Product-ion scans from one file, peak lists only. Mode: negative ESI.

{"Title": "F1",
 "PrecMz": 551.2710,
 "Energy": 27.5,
 "mz_array": [59.0125, 71.0125, 85.0282, 87.0076, 101.0232, 113.0234, 137.0238, 147.0442, 149.0597, 161.0235, 175.0394, 219.0294, 507.2807, 508.2827],
 "intensity_array": [1000, 130, 81, 98, 93, 58, 58, 124, 65, 158, 63, 155, 967, 118]}

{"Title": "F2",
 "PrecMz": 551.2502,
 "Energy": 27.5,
 "mz_array": [59.0125, 71.0126, 87.0074, 101.0231, 117.0335, 119.0492, 122.0238, 145.0286, 146.0319, 163.0392, 193.0500, 227.1285, 551.2493],
 "intensity_array": [109, 64, 48, 40, 250, 162, 41, 1000, 58, 255, 46, 40, 698]}

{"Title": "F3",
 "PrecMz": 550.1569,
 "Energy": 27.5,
 "mz_array": [61.9870, 133.0286, 239.1075, 240.1109],
 "intensity_array": [1000, 449, 966, 92]}

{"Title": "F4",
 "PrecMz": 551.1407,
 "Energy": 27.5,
 "mz_array": [122.0364, 123.0443, 135.0442, 151.0389, 161.0236, 162.0313, 163.0392, 190.0265, 191.0341, 209.0449, 220.0372, 345.0975, 346.1014, 375.1082],
 "intensity_array": [157, 234, 236, 167, 145, 348, 284, 322, 291, 142, 164, 1000, 134, 451]}

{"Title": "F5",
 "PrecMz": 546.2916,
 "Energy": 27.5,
 "mz_array": [61.9870],
 "intensity_array": [1000]}

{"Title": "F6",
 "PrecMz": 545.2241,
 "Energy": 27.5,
 "mz_array": [57.0332, 59.0125, 71.0125, 80.9640, 85.0282, 87.0075, 113.0234, 123.0806, 171.1171, 237.1494, 263.0775, 281.0886, 281.1392, 545.2255],
 "intensity_array": [91, 121, 213, 72, 162, 148, 209, 183, 167, 206, 293, 324, 224, 1000]}

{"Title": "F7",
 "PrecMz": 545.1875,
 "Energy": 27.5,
 "mz_array": [117.0334, 134.0363, 149.0599, 160.0157, 175.0392, 193.0499, 194.0531],
 "intensity_array": [51, 654, 62, 76, 106, 1000, 56]}

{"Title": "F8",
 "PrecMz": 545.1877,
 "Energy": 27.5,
 "mz_array": [59.0125, 71.0125, 75.0074, 85.0282, 87.0075, 89.0231, 99.0075, 113.0233, 113.0596, 189.1279, 249.0613, 251.1288, 267.0720, 545.1869],
 "intensity_array": [120, 218, 149, 253, 84, 91, 91, 322, 67, 187, 337, 144, 633, 1000]}

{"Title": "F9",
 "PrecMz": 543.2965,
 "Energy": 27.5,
 "mz_array": [59.0125],
 "intensity_array": [1000]}

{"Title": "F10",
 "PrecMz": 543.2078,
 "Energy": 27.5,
 "mz_array": [59.0125, 71.0125, 117.0334, 134.0363, 149.0600, 160.0158, 175.0394, 193.0499, 194.0530, 255.0293, 283.0247, 284.0326, 381.0980],
 "intensity_array": [54, 43, 41, 726, 67, 90, 117, 1000, 56, 55, 64, 71, 56]}

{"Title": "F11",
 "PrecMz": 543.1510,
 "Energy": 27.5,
 "mz_array": [59.0126, 71.0125, 75.0075, 85.0282, 99.0076, 113.0233, 119.0492, 145.0286, 147.0443, 163.0395, 249.0615, 397.1139, 398.1178, 543.1501],
 "intensity_array": [170, 123, 129, 156, 94, 173, 138, 291, 460, 140, 173, 1000, 110, 171]}

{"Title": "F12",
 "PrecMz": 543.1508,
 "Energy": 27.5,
 "mz_array": [59.0125, 71.0126, 75.0075, 85.0283, 99.0076, 113.0233, 119.0492, 145.0286, 147.0442, 163.0391, 249.0616, 397.1139, 398.1177, 543.1506],
 "intensity_array": [124, 128, 121, 136, 83, 180, 170, 201, 510, 143, 72, 1000, 117, 154]}

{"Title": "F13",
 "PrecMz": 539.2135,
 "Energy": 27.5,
 "mz_array": [59.0125, 87.0075, 121.0285, 122.0364, 130.9976, 137.0234, 147.0442, 191.0344, 211.1333, 254.0430, 255.0464, 297.0761, 539.2134],
 "intensity_array": [58, 1000, 81, 61, 604, 43, 176, 40, 161, 554, 50, 42, 442]}

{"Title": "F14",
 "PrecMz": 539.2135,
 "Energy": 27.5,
 "mz_array": [59.0125, 71.0125, 75.0076, 87.0075, 99.0439, 130.9976, 147.0441, 211.1338, 254.0429, 539.2128],
 "intensity_array": [132, 47, 44, 1000, 69, 625, 84, 64, 503, 285]}

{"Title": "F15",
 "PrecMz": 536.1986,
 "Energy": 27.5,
 "mz_array": [59.0125, 61.9870, 71.0126, 147.0439, 149.0600, 161.0597, 163.0388, 167.0341, 188.0473, 189.0551, 193.0501, 203.0708, 339.1591, 357.1701],
 "intensity_array": [542, 1000, 80, 56, 81, 63, 60, 106, 58, 139, 60, 66, 96, 63]}

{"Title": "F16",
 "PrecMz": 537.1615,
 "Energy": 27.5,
 "mz_array": [55.0176, 121.0283, 134.0363, 147.0290, 149.0236, 149.0599, 150.0314, 165.0548, 178.0264, 193.0500, 195.0656, 341.1027, 389.1239, 537.1595],
 "intensity_array": [130, 144, 432, 206, 208, 123, 487, 507, 220, 1000, 479, 606, 189, 226]}

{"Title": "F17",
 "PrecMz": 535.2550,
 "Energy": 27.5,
 "mz_array": [59.0126, 71.0125, 117.0335, 119.0493, 145.0286, 146.0319, 163.0393, 535.2525],
 "intensity_array": [83, 40, 273, 93, 1000, 49, 114, 612]}

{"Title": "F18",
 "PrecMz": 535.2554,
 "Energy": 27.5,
 "mz_array": [59.0125, 71.0126, 87.0075, 117.0335, 119.0491, 121.0284, 138.0187, 145.0286, 146.0320, 163.0393, 177.0186, 535.2526],
 "intensity_array": [121, 52, 53, 278, 99, 54, 52, 1000, 44, 123, 68, 580]}

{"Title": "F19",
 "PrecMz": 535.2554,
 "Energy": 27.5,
 "mz_array": [59.0125, 71.0126, 87.0075, 117.0335, 119.0491, 121.0284, 138.0187, 145.0286, 146.0320, 163.0393, 177.0186, 535.2526],
 "intensity_array": [121, 52, 53, 278, 99, 54, 52, 1000, 44, 123, 68, 580]}

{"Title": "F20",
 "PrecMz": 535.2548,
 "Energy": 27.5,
 "mz_array": [59.0125, 71.0125, 117.0335, 119.0491, 125.0235, 145.0286, 146.0317, 163.0393, 535.2552],
 "intensity_array": [118, 52, 225, 105, 44, 1000, 52, 129, 539]}

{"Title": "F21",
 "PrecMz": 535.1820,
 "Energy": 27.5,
 "mz_array": [59.0125, 109.0285, 121.0284, 135.0443, 147.0440, 149.0600, 271.0976, 272.1008],
 "intensity_array": [360, 149, 42, 252, 56, 60, 1000, 101]}

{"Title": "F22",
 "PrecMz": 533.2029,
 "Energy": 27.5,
 "mz_array": [59.0125, 239.0711, 269.1184],
 "intensity_array": [1000, 168, 182]}

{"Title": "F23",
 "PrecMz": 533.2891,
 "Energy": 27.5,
 "mz_array": [78.9578, 110.9843, 185.0213, 199.1336, 279.1967, 347.2587, 365.2697, 366.2731, 533.2883],
 "intensity_array": [71, 53, 54, 181, 64, 60, 1000, 152, 148]}

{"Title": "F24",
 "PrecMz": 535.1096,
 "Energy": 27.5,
 "mz_array": [59.0125, 65.0020, 71.0126, 89.0232, 101.0234, 107.0127, 125.0235, 135.0441, 151.0028, 225.0548, 241.0869, 287.0561, 288.0586, 491.1197],
 "intensity_array": [214, 101, 115, 99, 66, 170, 94, 638, 1000, 102, 144, 840, 83, 141]}

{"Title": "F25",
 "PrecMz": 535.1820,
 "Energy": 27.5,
 "mz_array": [59.0125, 71.0125, 87.0076, 109.0284, 119.0491, 121.0284, 135.0442, 137.0235, 147.0443, 149.0600, 163.0390, 193.0503, 271.0979, 415.1411],
 "intensity_array": [1000, 333, 490, 275, 509, 318, 560, 220, 465, 316, 373, 303, 693, 328]}

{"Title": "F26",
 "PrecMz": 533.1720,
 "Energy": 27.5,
 "mz_array": [85.0282, 191.0554, 192.0589],
 "intensity_array": [108, 1000, 55]}

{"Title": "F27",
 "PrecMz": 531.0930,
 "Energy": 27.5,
 "mz_array": [177.0184, 193.0500, 283.0610, 349.0352, 386.0419, 401.0680, 407.0766, 429.0655, 445.0562, 473.0518, 488.0711, 503.0985, 516.0696, 531.0931],
 "intensity_array": [72, 45, 55, 104, 34, 56, 91, 36, 89, 104, 39, 175, 35, 1000]}

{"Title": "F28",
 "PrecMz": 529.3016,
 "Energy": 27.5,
 "mz_array": [59.0125, 71.0126, 89.0232, 101.0233, 195.1385, 223.1335, 253.0927, 275.2014, 293.2123, 294.2154],
 "intensity_array": [109, 80, 68, 76, 84, 69, 350, 53, 1000, 107]}

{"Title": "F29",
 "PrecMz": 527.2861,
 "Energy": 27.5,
 "mz_array": [59.0125, 71.0125, 72.9918, 75.0075, 85.0282, 87.0074, 95.0125, 99.0076, 113.0233, 249.0614, 267.0721, 277.2171, 278.2208, 527.2861],
 "intensity_array": [177, 205, 79, 230, 266, 90, 62, 127, 334, 256, 57, 892, 82, 1000]}

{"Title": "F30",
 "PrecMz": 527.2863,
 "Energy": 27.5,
 "mz_array": [59.0125, 71.0126, 72.9919, 75.0075, 85.0283, 87.0076, 89.0232, 95.0127, 99.0075, 113.0234, 249.0617, 267.0722, 277.2172, 527.2867],
 "intensity_array": [179, 220, 56, 198, 279, 100, 60, 59, 123, 386, 86, 92, 654, 1000]}

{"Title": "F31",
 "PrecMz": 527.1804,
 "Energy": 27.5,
 "mz_array": [59.0126, 71.0126, 79.9560, 80.9639, 87.0076, 94.9797, 121.0284, 148.9902, 152.9855, 164.9854, 183.1390, 225.0072, 351.1086, 527.1806],
 "intensity_array": [70, 71, 68, 509, 93, 121, 57, 56, 59, 115, 60, 213, 140, 1000]}

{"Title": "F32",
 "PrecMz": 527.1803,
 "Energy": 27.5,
 "mz_array": [59.0125, 71.0125, 78.9846, 79.9560, 80.9639, 87.0075, 94.9796, 134.9747, 148.9904, 152.9855, 164.9855, 183.1382, 225.0069, 527.1801],
 "intensity_array": [40, 84, 56, 97, 623, 56, 151, 49, 67, 58, 133, 56, 192, 1000]}

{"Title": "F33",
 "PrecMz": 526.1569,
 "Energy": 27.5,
 "mz_array": [61.9870],
 "intensity_array": [1000]}

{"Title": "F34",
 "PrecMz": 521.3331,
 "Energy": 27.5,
 "mz_array": [57.0332, 59.0126, 71.0126, 73.0283, 85.0283, 89.0233, 101.0233, 113.0235, 119.0340, 161.0448, 229.1807, 359.2805, 373.2593, 521.3344],
 "intensity_array": [93, 794, 734, 121, 231, 476, 569, 274, 239, 152, 163, 244, 88, 1000]}

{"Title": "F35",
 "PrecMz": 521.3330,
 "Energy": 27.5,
 "mz_array": [59.0125, 71.0126, 73.0282, 83.0126, 85.0283, 89.0232, 99.0077, 101.0232, 113.0233, 161.0447, 229.1805, 359.2799, 391.2335, 521.3333],
 "intensity_array": [284, 391, 144, 70, 199, 77, 63, 357, 167, 120, 94, 81, 168, 1000]}

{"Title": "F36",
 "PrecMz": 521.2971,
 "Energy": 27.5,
 "mz_array": [59.0125, 71.0125, 89.0232, 101.0232, 147.0442, 173.0599, 243.1598, 297.1497, 323.1651, 341.1754, 373.2594, 374.2625, 477.2136, 521.2977],
 "intensity_array": [152, 134, 106, 102, 97, 84, 123, 136, 140, 195, 1000, 122, 113, 440]}

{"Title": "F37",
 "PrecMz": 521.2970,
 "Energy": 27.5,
 "mz_array": [55.0182, 57.0338, 59.0131, 71.0133, 89.0232, 125.0235, 147.0299, 171.1019, 183.1384, 227.1284, 373.2595, 374.2630, 521.2954],
 "intensity_array": [52, 45, 53, 54, 43, 131, 45, 112, 103, 132, 1000, 129, 414]}

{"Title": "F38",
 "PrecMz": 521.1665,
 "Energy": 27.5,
 "mz_array": [59.0125, 121.0284, 123.0439, 135.0442, 137.0235, 139.0392, 147.0442, 148.0523, 151.0392, 192.0422, 236.0326, 270.0534, 317.1029, 521.1638],
 "intensity_array": [138, 129, 137, 470, 514, 159, 579, 303, 950, 401, 245, 220, 1000, 118]}

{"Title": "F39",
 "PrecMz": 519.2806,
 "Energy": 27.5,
 "mz_array": [59.0125, 71.0125, 101.0232, 177.0186, 399.2383],
 "intensity_array": [1000, 81, 43, 112, 53]}

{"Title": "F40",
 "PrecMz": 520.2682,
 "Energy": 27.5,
 "mz_array": [78.9577, 96.9684, 152.9949, 171.0055, 433.2358, 520.2684],
 "intensity_array": [434, 54, 1000, 49, 221, 41]}

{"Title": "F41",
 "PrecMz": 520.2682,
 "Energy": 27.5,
 "mz_array": [78.9578, 96.9684, 152.9949, 433.2360],
 "intensity_array": [440, 61, 1000, 217]}

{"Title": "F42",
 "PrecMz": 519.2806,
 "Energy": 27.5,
 "mz_array": [59.0125, 71.0125, 101.0232, 177.0186, 399.2383],
 "intensity_array": [1000, 81, 43, 112, 53]}

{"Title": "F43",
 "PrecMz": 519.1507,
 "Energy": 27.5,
 "mz_array": [59.0126, 71.0126, 87.0074, 109.0283, 121.0284, 135.0441, 147.0438, 149.0600, 163.0390, 177.0186, 191.0350, 271.0977, 272.1009, 371.2437],
 "intensity_array": [324, 89, 84, 336, 159, 727, 154, 187, 72, 142, 82, 1000, 148, 98]}

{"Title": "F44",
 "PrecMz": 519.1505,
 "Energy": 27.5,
 "mz_array": [59.0125, 109.0284, 121.0282, 123.0441, 135.0442, 147.0442, 149.0597, 223.1333, 271.0975, 272.1011],
 "intensity_array": [84, 270, 65, 69, 304, 79, 87, 75, 1000, 93]}

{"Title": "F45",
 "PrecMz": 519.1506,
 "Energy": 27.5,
 "mz_array": [59.0126, 99.0440, 109.0283, 121.0290, 135.0442, 147.0442, 153.0546, 179.0699, 201.0556, 301.1082, 367.1179, 369.1341, 397.1291, 415.1403],
 "intensity_array": [111, 527, 128, 84, 1000, 103, 124, 147, 85, 849, 200, 101, 443, 110]}

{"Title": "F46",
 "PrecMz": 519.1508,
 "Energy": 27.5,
 "mz_array": [91.0541, 109.0284, 121.0284, 123.0440, 134.0363, 135.0441, 136.0474, 147.0442, 149.0599, 271.0974, 272.1009],
 "intensity_array": [60, 273, 133, 41, 56, 737, 41, 56, 175, 1000, 109]}

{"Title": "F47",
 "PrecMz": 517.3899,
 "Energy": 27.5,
 "mz_array": [59.0125],
 "intensity_array": [1000]}

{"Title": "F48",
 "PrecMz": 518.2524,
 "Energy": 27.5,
 "mz_array": [78.9578, 96.9685, 152.9949, 431.2202],
 "intensity_array": [457, 56, 1000, 190]}

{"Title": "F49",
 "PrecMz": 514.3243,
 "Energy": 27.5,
 "mz_array": [61.9871, 119.0492, 163.0393],
 "intensity_array": [1000, 78, 167]}

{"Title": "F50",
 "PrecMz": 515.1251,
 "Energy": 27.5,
 "mz_array": [59.0125, 71.0127, 72.9917, 89.0232, 93.0332, 101.0231, 113.0233, 119.0339, 142.9975, 173.0448, 179.0554, 341.1089, 342.1127, 461.3298],
 "intensity_array": [699, 466, 76, 612, 155, 357, 217, 221, 279, 278, 167, 1000, 93, 75]}

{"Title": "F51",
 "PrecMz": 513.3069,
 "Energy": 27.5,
 "mz_array": [59.0125, 277.2171],
 "intensity_array": [1000, 71]}

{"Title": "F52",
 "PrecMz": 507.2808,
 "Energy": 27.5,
 "mz_array": [59.0125, 71.0126, 73.0282, 85.0283, 101.0232, 113.0234, 315.0425, 345.0921, 489.2713, 507.2809],
 "intensity_array": [1000, 97, 43, 57, 91, 41, 50, 72, 50, 820]}

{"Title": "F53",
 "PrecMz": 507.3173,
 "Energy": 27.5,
 "mz_array": [55.0176, 313.2383, 359.2802, 360.2836, 507.3163],
 "intensity_array": [59, 66, 1000, 127, 333]}

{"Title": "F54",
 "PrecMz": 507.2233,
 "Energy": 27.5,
 "mz_array": [59.0125, 71.0125, 85.0282, 93.0333, 95.0126, 101.0232, 123.0804, 136.0156, 137.0234, 163.1117, 189.1276, 281.0675, 298.0486, 507.2231],
 "intensity_array": [82, 48, 23, 189, 21, 38, 25, 25, 442, 26, 48, 25, 23, 1000]}

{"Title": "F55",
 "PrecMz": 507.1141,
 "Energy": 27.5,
 "mz_array": [123.0077, 124.0157, 125.0234, 134.0363, 149.9949, 151.0027, 167.0343, 168.0055, 169.0126, 313.0565, 331.0670, 332.0700, 507.1147],
 "intensity_array": [229, 156, 333, 84, 174, 52, 50, 417, 45, 136, 1000, 75, 243]}

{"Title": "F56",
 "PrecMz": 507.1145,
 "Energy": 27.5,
 "mz_array": [59.0126, 71.0126, 87.0077, 101.0232, 123.0077, 124.0157, 125.0235, 134.0361, 149.9949, 168.0057, 169.0133, 175.0388, 331.0668, 507.1148],
 "intensity_array": [281, 122, 90, 74, 98, 158, 298, 67, 211, 470, 75, 93, 113, 1000]}

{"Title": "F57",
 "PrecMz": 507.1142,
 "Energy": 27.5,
 "mz_array": [59.0125, 65.0019, 83.0126, 94.0286, 107.0127, 125.0234, 138.0187, 151.0027, 160.0156, 169.0134, 175.0390, 211.0242, 345.0890, 507.1141],
 "intensity_array": [142, 110, 102, 283, 166, 342, 289, 726, 102, 235, 99, 89, 103, 1000]}

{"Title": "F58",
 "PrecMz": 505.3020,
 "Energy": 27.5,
 "mz_array": [59.0126, 71.0126, 75.0075, 85.0282, 87.0075, 89.0233, 95.0123, 99.0077, 113.0234, 249.0612, 255.2328, 256.2361, 267.0720, 505.3015],
 "intensity_array": [154, 175, 161, 232, 66, 49, 55, 100, 298, 76, 788, 110, 58, 1000]}

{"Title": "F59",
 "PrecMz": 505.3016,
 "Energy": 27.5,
 "mz_array": [55.0176, 59.0125, 147.0292, 227.1648, 301.1080, 327.2540, 357.2645, 358.2682, 505.3015],
 "intensity_array": [67, 44, 62, 148, 49, 161, 1000, 135, 416]}

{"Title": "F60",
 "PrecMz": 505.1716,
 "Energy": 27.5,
 "mz_array": [59.0125, 121.0285, 122.0317],
 "intensity_array": [48, 1000, 45]}

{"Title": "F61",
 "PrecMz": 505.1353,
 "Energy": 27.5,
 "mz_array": [59.0125, 91.0541, 108.0205, 109.0284, 121.0285, 135.0442, 147.0442, 152.0107, 167.0345, 257.0818, 258.0850, 461.1445],
 "intensity_array": [47, 54, 89, 216, 231, 553, 118, 88, 46, 1000, 88, 44]}

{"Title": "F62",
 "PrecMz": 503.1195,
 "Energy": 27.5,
 "mz_array": [59.0125, 65.0020, 71.0125, 107.0127, 151.0027, 255.0297, 284.0325, 299.0561, 300.0595, 503.1197],
 "intensity_array": [94, 77, 43, 108, 338, 49, 254, 1000, 101, 223]}

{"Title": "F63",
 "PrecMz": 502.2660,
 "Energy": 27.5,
 "mz_array": [61.9870],
 "intensity_array": [1000]}

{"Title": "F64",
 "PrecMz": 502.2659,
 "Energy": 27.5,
 "mz_array": [61.9870],
 "intensity_array": [1000]}

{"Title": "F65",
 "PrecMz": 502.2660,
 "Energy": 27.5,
 "mz_array": [61.9870],
 "intensity_array": [1000]}

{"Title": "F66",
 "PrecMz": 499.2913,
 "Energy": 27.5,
 "mz_array": [59.0124, 71.0124, 80.9639, 173.0602, 187.1120, 189.1277, 205.1593, 249.1492, 277.2168, 291.2325, 411.3275, 439.2248, 455.3162, 461.2197],
 "intensity_array": [247, 119, 278, 116, 106, 209, 1000, 222, 595, 356, 142, 113, 144, 131]}

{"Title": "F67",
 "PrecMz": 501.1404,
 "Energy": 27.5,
 "mz_array": [119.0492, 120.0525, 133.0286, 134.0364, 160.0157, 161.0236, 163.0392, 175.0393, 177.0549, 193.0500, 323.0771, 337.0932, 501.1372],
 "intensity_array": [1000, 43, 41, 62, 151, 151, 532, 181, 153, 73, 189, 138, 42]}

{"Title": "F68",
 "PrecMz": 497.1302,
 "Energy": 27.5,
 "mz_array": [123.0441, 137.0234, 139.0391, 149.0235, 150.0313, 151.0392, 163.0393, 165.0184, 167.0341, 179.0341, 207.0293, 328.0796, 359.0775, 497.1299],
 "intensity_array": [243, 263, 206, 274, 233, 365, 238, 239, 410, 376, 1000, 447, 205, 279]}

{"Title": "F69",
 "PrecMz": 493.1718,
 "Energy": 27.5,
 "mz_array": [59.0125, 87.0075, 91.0540, 109.0283, 121.0283, 135.0442, 136.0477, 147.0442, 149.0600, 179.0704, 193.0502, 301.1081, 302.1113, 433.1492],
 "intensity_array": [136, 154, 98, 155, 107, 904, 61, 197, 153, 83, 126, 1000, 121, 59]}

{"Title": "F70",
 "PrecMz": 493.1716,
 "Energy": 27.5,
 "mz_array": [59.0125, 71.0125, 87.0075, 109.0284, 135.0440, 147.0437, 149.0599, 271.0974, 287.2228, 288.2253, 417.1916, 432.2664, 450.2788, 451.2857],
 "intensity_array": [477, 173, 239, 182, 366, 162, 289, 1000, 165, 167, 240, 184, 326, 263]}

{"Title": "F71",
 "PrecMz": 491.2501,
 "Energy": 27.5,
 "mz_array": [59.0125, 71.0125, 75.0074, 85.0283, 87.0075, 99.0077, 101.0232, 113.0236, 151.0029, 153.0183, 178.9975, 249.0608, 267.0722, 315.0721],
 "intensity_array": [1000, 136, 80, 92, 76, 65, 45, 117, 49, 81, 74, 76, 66, 54]}

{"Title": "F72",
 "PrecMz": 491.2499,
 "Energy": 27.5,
 "mz_array": [59.0125, 65.0020, 71.0126, 83.0126, 93.0334, 101.0233, 107.0127, 135.0442, 151.0028, 165.0548, 193.0500, 287.0564, 288.0600, 329.1028],
 "intensity_array": [1000, 98, 82, 73, 66, 57, 180, 642, 949, 107, 173, 738, 83, 173]}

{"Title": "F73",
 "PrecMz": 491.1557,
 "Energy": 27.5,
 "mz_array": [109.0284, 121.0285, 123.0442, 124.0156, 125.0235, 135.0442, 137.0236, 149.0600, 150.0314, 151.0392, 165.0548, 287.0926, 288.0960, 491.1559],
 "intensity_array": [101, 63, 67, 120, 88, 258, 81, 100, 94, 588, 45, 1000, 108, 194]}

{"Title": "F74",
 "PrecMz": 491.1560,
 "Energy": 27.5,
 "mz_array": [59.0125, 109.0285, 121.0285, 135.0442, 150.0313, 151.0394, 165.0550, 272.0692, 287.0927, 288.0961, 491.1589],
 "intensity_array": [74, 123, 122, 414, 202, 43, 111, 116, 1000, 103, 83]}

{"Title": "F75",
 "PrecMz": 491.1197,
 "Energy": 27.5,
 "mz_array": [59.0125, 87.0075, 121.0284, 147.0442, 151.0392, 179.0344, 207.0293, 208.0360, 222.0529, 223.0598, 237.0763, 287.0925, 459.0933, 491.1187],
 "intensity_array": [194, 505, 270, 192, 160, 164, 1000, 179, 787, 175, 551, 382, 175, 548]}

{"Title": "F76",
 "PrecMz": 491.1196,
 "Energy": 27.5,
 "mz_array": [108.0205, 109.0286, 132.0204, 133.0283, 134.0363, 152.0106, 153.0185, 160.0157, 161.0236, 175.0392, 193.0499, 297.0613, 323.0773, 491.1194],
 "intensity_array": [508, 171, 38, 29, 182, 616, 211, 192, 84, 127, 73, 39, 83, 1000]}

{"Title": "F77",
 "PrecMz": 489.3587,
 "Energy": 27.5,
 "mz_array": [57.0332, 59.0125, 71.0490, 87.0440, 357.3159, 383.2961, 401.3062, 402.3102, 419.3162, 427.3580, 428.3625, 445.3714, 489.3587],
 "intensity_array": [24, 29, 21, 447, 66, 22, 355, 58, 20, 135, 20, 35, 1000]}

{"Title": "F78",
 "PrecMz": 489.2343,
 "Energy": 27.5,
 "mz_array": [59.0125],
 "intensity_array": [1000]}

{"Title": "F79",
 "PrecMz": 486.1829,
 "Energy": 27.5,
 "mz_array": [59.0125, 71.0125, 89.0232, 101.0232, 113.0234, 119.0339, 144.0294, 144.0657, 145.0133, 145.0606, 179.0555, 193.0497, 341.1089, 342.1116],
 "intensity_array": [521, 463, 661, 325, 206, 178, 274, 469, 128, 173, 231, 73, 1000, 88]}

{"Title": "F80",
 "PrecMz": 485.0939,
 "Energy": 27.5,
 "mz_array": [147.0442, 148.0519, 149.0599, 150.0631, 193.0499, 194.0534, 219.0294, 441.1041],
 "intensity_array": [67, 58, 902, 42, 1000, 61, 95, 138]}

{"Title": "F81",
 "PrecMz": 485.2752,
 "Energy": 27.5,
 "mz_array": [59.0126, 165.1273, 247.2064, 273.1869, 291.1967, 292.2007],
 "intensity_array": [43, 143, 120, 56, 1000, 160]}

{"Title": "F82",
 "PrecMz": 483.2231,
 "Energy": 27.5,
 "mz_array": [59.0125, 71.0126, 75.0074, 87.0074, 89.0232, 111.0075, 135.0289, 147.0441, 191.0344, 195.1382, 223.1336, 275.2013, 293.2122, 294.2147],
 "intensity_array": [492, 47, 382, 63, 44, 63, 399, 137, 45, 53, 62, 93, 1000, 112]}

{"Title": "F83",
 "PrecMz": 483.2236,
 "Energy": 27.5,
 "mz_array": [59.0125, 71.0126, 72.9919, 75.0075, 87.0076, 89.0233, 121.1013, 135.0289, 147.0444, 171.1018, 275.2017, 276.2049, 293.2123, 294.2154],
 "intensity_array": [201, 54, 50, 625, 84, 79, 184, 711, 141, 485, 901, 92, 1000, 104]}

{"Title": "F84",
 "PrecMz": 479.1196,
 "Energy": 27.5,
 "mz_array": [59.0126, 125.0235, 137.0236, 165.0188, 166.0263, 167.0343, 220.0602, 331.0818, 359.0774, 360.0809, 371.1254, 389.0872, 389.1348, 479.1144],
 "intensity_array": [118, 224, 117, 134, 184, 285, 125, 266, 1000, 95, 124, 342, 145, 551]}

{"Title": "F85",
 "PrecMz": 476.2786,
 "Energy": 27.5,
 "mz_array": [78.9578, 96.9684, 152.9949, 171.0056, 279.2331, 476.2783],
 "intensity_array": [1000, 82, 158, 186, 47, 593]}

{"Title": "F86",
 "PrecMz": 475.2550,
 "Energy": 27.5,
 "mz_array": [59.0125],
 "intensity_array": [1000]}

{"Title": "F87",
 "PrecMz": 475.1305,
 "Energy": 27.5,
 "mz_array": [59.0125, 69.9459, 71.0125, 72.9918, 75.0075, 87.0075, 89.0231, 103.0025, 115.0027, 133.0133, 133.0496, 135.0288, 163.0604, 165.0397],
 "intensity_array": [154, 228, 273, 655, 189, 152, 166, 73, 320, 1000, 381, 129, 115, 122]}

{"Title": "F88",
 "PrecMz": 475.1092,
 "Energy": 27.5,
 "mz_array": [59.0125, 71.0126, 75.0075, 85.0283, 87.0075, 113.0234, 163.0393, 181.0501, 192.0058, 207.0293, 225.0402, 249.0616, 267.0720, 475.1097],
 "intensity_array": [335, 376, 159, 365, 142, 445, 148, 200, 148, 180, 184, 411, 1000, 243]}

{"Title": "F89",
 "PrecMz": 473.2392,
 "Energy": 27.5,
 "mz_array": [59.0125, 133.0285, 269.0819],
 "intensity_array": [1000, 59, 87]}

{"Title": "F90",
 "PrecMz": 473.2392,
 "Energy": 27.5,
 "mz_array": [59.0125],
 "intensity_array": [1000]}

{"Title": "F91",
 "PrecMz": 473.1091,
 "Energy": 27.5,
 "mz_array": [59.0125, 147.0443, 179.0344, 191.0344, 207.0293, 222.0529, 237.0765],
 "intensity_array": [1000, 236, 53, 41, 209, 185, 178]}
